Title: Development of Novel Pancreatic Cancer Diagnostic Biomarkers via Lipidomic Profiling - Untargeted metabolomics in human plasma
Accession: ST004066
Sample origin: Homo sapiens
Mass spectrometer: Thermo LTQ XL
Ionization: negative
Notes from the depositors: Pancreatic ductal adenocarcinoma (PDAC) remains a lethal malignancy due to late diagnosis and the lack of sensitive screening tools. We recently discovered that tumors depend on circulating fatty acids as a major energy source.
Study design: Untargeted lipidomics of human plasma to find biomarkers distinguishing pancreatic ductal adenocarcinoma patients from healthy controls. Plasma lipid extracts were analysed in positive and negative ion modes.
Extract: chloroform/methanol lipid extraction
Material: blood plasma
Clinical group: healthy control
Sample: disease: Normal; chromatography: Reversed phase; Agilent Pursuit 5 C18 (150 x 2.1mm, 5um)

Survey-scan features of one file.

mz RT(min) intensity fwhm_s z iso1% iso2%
173.1 4.59 1.6e5 10 - - -
229.2 4.59 1.1e5 11 - - -
493.4 4.59 9.2e4 8 - - -
201.1 4.59 9.1e4 9 - - -
243.2 4.59 9.0e4 12 - - -
215.2 4.59 7.5e4 8 - - -
465.3 4.60 1.3e6 6 1 30 -
329.2 4.66 1.1e5 2 - - -
299.3 4.70 3.7e5 5 1 19 -
363.3 4.74 1.2e5 2 - - -
464.3 4.74 1.2e5 2 - - -
297.2 4.74 9.4e4 5 - - -
313.3 4.75 2.0e5 15 - - -
355.3 4.76 4.3e5 13 - - -
255.2 4.76 4.2e5 3 - - -
369.3 4.76 3.2e5 6 - - -
353.3 4.76 1.4e5 10 - - -
325.3 4.76 1.3e5 6 - - -
339.3 4.76 1.3e5 9 - - -
367.3 4.76 1.2e5 13 - - -
507.4 4.76 1.0e5 7 - - -
327.3 4.78 5.0e5 6 1 20 -
317.2 4.83 2.1e5 5 - - -
249.0 4.83 1.3e5 14 - - -
356.3 4.83 9.1e4 8 - - -
281.2 4.84 1.2e6 3 1 18 -
113.0 4.84 8.0e5 15 - - -
341.3 4.84 4.2e5 12 1 22 -
369.3 4.84 3.2e5 7 - - -
181.0 4.84 1.9e5 15 - - -
381.3 4.84 1.2e5 11 - - -
395.3 4.84 9.3e4 5 - - -
397.4 4.85 1.0e5 7 - - -
425.4 4.85 9.2e4 3 - - -
297.2 4.86 1.0e5 3 - - -
334.3 4.88 1.5e5 3 - - -
393.3 4.89 3.2e5 5 - - -
395.3 4.89 1.1e5 3 - - -
173.1 4.92 1.1e5 2 - - -
257.2 4.92 8.0e4 23 - - -
201.1 4.92 7.5e4 2 - - -
271.2 4.92 6.9e4 5 - - -
229.2 4.93 9.2e4 19 - - -
243.2 4.93 7.9e4 4 - - -
187.1 4.93 7.7e4 20 - - -
215.1 4.93 6.4e4 22 - - -
377.3 4.98 1.4e6 5 1 22 -
379.3 4.98 4.4e5 5 1 24 -
387.3 4.98 2.4e5 5 - - -
404.3 4.98 1.5e5 5 - - -
564.3 5.02 3.4e5 5 1 37 -
346.2 5.02 3.4e5 5 - - -
103.0 5.03 8.2e4 22 - - -
345.2 5.05 8.2e4 3 - - -
173.1 5.10 1.0e5 10 - - -
201.1 5.11 6.0e4 9 - - -
215.2 5.11 5.2e4 10 - - -
447.4 5.11 4.8e4 5 - - -
229.2 5.15 6.6e4 11 - - -
405.3 5.15 5.9e4 7 - - -
250.1 5.15 5.3e4 11 - - -
391.3 5.15 5.1e4 6 - - -
419.3 5.16 6.1e4 7 - - -
433.3 5.16 5.0e4 7 - - -
117.0 5.23 5.4e4 4 - - -
319.2 5.30 8.4e4 3 - - -
283.3 5.32 2.7e5 5 - - -
369.3 5.33 2.3e5 14 1 35 -
383.4 5.33 2.2e5 12 - - -
341.3 5.33 1.1e5 20 - - -
381.3 5.33 9.0e4 7 - - -
139.0 5.33 8.2e4 39 - - -
425.4 5.33 7.7e4 9 - - -
395.4 5.33 6.9e4 5 - - -
367.3 5.33 6.6e4 4 - - -
372.3 5.34 2.8e5 4 - - -
397.4 5.34 1.8e5 12 - - -
411.4 5.34 1.4e5 12 - - -
353.3 5.34 1.1e5 5 - - -
313.3 5.34 8.7e4 16 - - -
374.3 5.34 8.6e4 3 - - -
299.3 5.34 8.3e4 28 - - -
409.4 5.34 6.8e4 5 - - -
285.2 5.35 8.8e4 29 - - -
173.1 5.39 1.2e5 6 - - -
229.2 5.39 1.1e5 8 - - -
215.2 5.39 7.9e4 4 - - -
187.1 5.40 8.6e4 4 - - -
271.2 5.40 8.1e4 29 - - -
243.2 5.40 8.9e4 6 - - -
201.1 5.40 8.3e4 5 - - -
187.1 5.41 1.1e5 14 - - -
257.2 5.41 9.0e4 9 - - -
201.1 5.41 6.3e4 9 - - -
243.2 5.42 1.0e5 39 - - -
215.1 5.43 6.7e4 10 - - -
165.0 5.45 5.6e4 27 - - -
405.3 5.47 1.3e5 6 - - -
419.3 5.47 9.4e4 8 - - -
433.3 5.47 9.0e4 10 - - -
391.3 5.47 8.1e4 5 - - -
447.4 5.47 8.0e4 11 - - -
885.5 5.56 1.1e5 9 1 50 -
173.1 5.72 7.9e4 24 - - -
355.3 5.79 5.9e4 10 - - -
215.1 5.79 5.5e4 32 - - -
201.1 5.79 5.4e4 33 - - -
381.3 5.79 5.4e4 3 - - -
285.2 5.79 5.0e4 4 - - -
117.0 5.79 4.3e4 12 - - -
159.1 5.85 3.3e4 10 - - -
425.4 5.86 4.0e4 37 - - -
181.0 5.87 4.5e4 23 - - -
103.0 5.92 3.0e4 3 - - -
341.3 5.99 3.4e4 41 - - -
173.1 6.00 1.0e5 18 - - -
243.2 6.00 6.6e4 42 - - -
313.3 6.00 4.3e4 54 - - -
257.2 6.01 6.1e4 9 - - -
719.5 6.04 1.2e5 7 1 38 -
293.2 6.04 3.6e4 41 - - -
201.1 6.09 6.6e4 35 - - -
643.6 6.09 6.3e4 5 - - -
257.2 6.09 5.9e4 7 - - -
215.2 6.09 5.6e4 33 - - -
285.2 6.09 5.5e4 43 - - -
327.3 6.09 4.1e4 54 - - -
745.5 6.16 1.4e5 7 1 44 -
215.2 6.20 4.8e4 5 - - -
229.2 6.25 7.4e4 63 - - -
215.1 6.25 5.7e4 6 - - -
173.1 6.26 1.2e5 14 - - -
355.3 6.26 2.7e4 19 - - -
257.2 6.29 6.1e4 23 - - -
181.0 6.29 3.0e4 10 - - -
173.1 6.33 1.2e5 4 - - -
271.2 6.33 5.5e4 52 - - -
243.2 6.34 6.5e4 27 - - -
215.2 6.34 5.7e4 11 - - -
733.5 6.40 4.3e4 5 - - -
173.1 6.41 1.3e5 8 - - -
187.1 6.41 8.1e4 67 - - -
145.1 6.41 5.2e4 54 - - -
159.1 6.41 5.0e4 46 - - -
774.5 6.41 3.4e4 3 - - -
131.1 6.41 3.0e4 22 - - -
201.1 6.42 7.2e4 28 - - -
383.4 6.47 2.7e4 6 - - -
800.5 6.50 2.4e4 4 - - -
824.5 6.55 5.1e4 8 1 50 -
138.0 6.60 3.6e4 33 - - -
239.1 6.62 1.8e4 31 - - -
800.5 6.63 2.1e4 5 - - -
826.6 6.64 4.4e4 6 1 46 -
146.5 6.72 9.7e3 4 - - -
747.6 6.73 2.8e5 7 1 43 10
737.5 6.73 1.2e4 5 - - -
115.8 6.73 1.2e4 4 - - -
395.4 6.74 1.2e4 5 - - -
367.4 6.74 1.1e4 5 - - -
381.4 6.74 9.9e3 5 - - -
850.6 6.83 7.0e4 8 1 54 -
187.1 6.90 2.2e4 12 - - -
776.5 6.90 1.7e4 4 - - -
773.6 6.90 1.4e4 5 - - -
582.5 6.96 1.1e4 4 - - -
826.6 6.97 9.6e4 8 1 46 15
115.8 7.04 7.3e3 12 - - -
233.2 7.04 7.3e3 10 - - -
802.6 7.08 1.3e5 14 1 45 12
91.0 7.23 2.5e4 16 - - -
746.5 7.23 1.6e4 5 - - -
250.1 7.24 1.2e5 34 1 15 -
828.6 7.24 5.2e4 18 1 51 -
201.1 7.27 2.7e4 11 - - -
187.1 7.27 2.6e4 12 - - -
138.0 7.27 1.5e4 8 - - -
257.2 7.28 2.1e4 12 - - -
772.5 7.39 4.2e4 5 1 49 -
271.2 7.39 2.6e4 4 - - -
722.5 7.41 5.1e5 5 1 46 11
257.2 7.41 2.8e4 11 - - -
395.4 7.42 5.6e4 9 - - -
285.2 7.42 3.3e4 12 - - -
409.4 7.43 4.5e4 8 - - -
369.3 7.43 2.8e4 6 - - -
423.4 7.44 4.4e4 8 - - -
271.2 7.44 3.0e4 10 - - -
439.4 7.49 2.8e4 10 - - -
748.5 7.50 5.8e5 7 1 47 12
113.0 7.50 5.5e5 8 - - -
381.4 7.50 6.4e4 8 - - -
243.2 7.50 3.9e4 13 - - -
313.3 7.50 3.9e4 11 - - -
344.0 7.50 3.8e4 5 - - -
187.1 7.50 3.2e4 17 - - -
327.3 7.50 3.2e4 13 - - -
355.3 7.50 3.1e4 10 - - -
341.3 7.50 3.0e4 12 - - -
698.5 7.51 1.2e5 4 1 46 -
